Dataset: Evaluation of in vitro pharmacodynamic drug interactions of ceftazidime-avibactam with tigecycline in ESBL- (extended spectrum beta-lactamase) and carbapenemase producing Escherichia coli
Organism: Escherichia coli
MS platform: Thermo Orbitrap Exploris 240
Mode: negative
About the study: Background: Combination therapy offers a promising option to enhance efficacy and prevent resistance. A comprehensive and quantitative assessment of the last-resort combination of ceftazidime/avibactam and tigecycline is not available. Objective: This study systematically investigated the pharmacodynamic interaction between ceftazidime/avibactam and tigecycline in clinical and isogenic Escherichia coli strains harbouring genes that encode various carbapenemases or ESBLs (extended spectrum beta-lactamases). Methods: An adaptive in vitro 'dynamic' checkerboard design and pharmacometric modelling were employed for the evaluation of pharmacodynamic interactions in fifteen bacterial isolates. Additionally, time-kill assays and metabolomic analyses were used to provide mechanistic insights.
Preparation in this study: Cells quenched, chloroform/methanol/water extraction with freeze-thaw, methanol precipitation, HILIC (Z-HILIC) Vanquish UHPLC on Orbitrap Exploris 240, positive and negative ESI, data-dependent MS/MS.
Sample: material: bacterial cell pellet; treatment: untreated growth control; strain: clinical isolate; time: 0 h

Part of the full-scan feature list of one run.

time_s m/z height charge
86 561.3126 2.7e5 -
86 517.2867 2.4e5 1
86 115.0150 1.8e5 -
86 693.3907 1.8e5 -
86 429.2346 1.7e5 -
86 299.2591 1.6e5 -
86 339.1638 1.1e6 1
86 309.1531 1.0e6 1
86 283.1011 4.7e5 -
86 319.1951 4.6e5 -
86 201.1133 4.3e5 -
86 283.1374 4.0e5 -
86 275.1689 2.8e5 -
86 605.3389 2.6e5 1
86 289.1844 1.8e5 -
86 353.2008 1.8e5 -
87 221.1548 1.7e6 1
87 271.2280 5.1e5 -
87 220.1464 4.5e5 -
87 649.3649 2.7e5 -
87 356.1721 1.9e5 -
87 375.1796 1.5e5 -
87 86.0248 1.5e5 -
87 731.5420 1.3e5 -
87 239.9702 1.2e5 -
88 208.8640 1.8e6 -
88 210.8611 1.7e6 -
88 269.2124 8.7e5 1
88 587.3588 6.8e5 -
88 212.8582 6.5e5 -
88 690.5070 4.1e5 -
88 329.1527 4.0e5 -
88 280.1835 2.1e5 -
88 431.2112 1.8e5 -
88 331.1500 1.7e5 -
88 467.1413 1.6e5 -
88 658.9415 1.6e5 -
88 245.1395 1.5e5 -
88 737.4168 1.3e5 -
88 499.2369 1.2e5 -
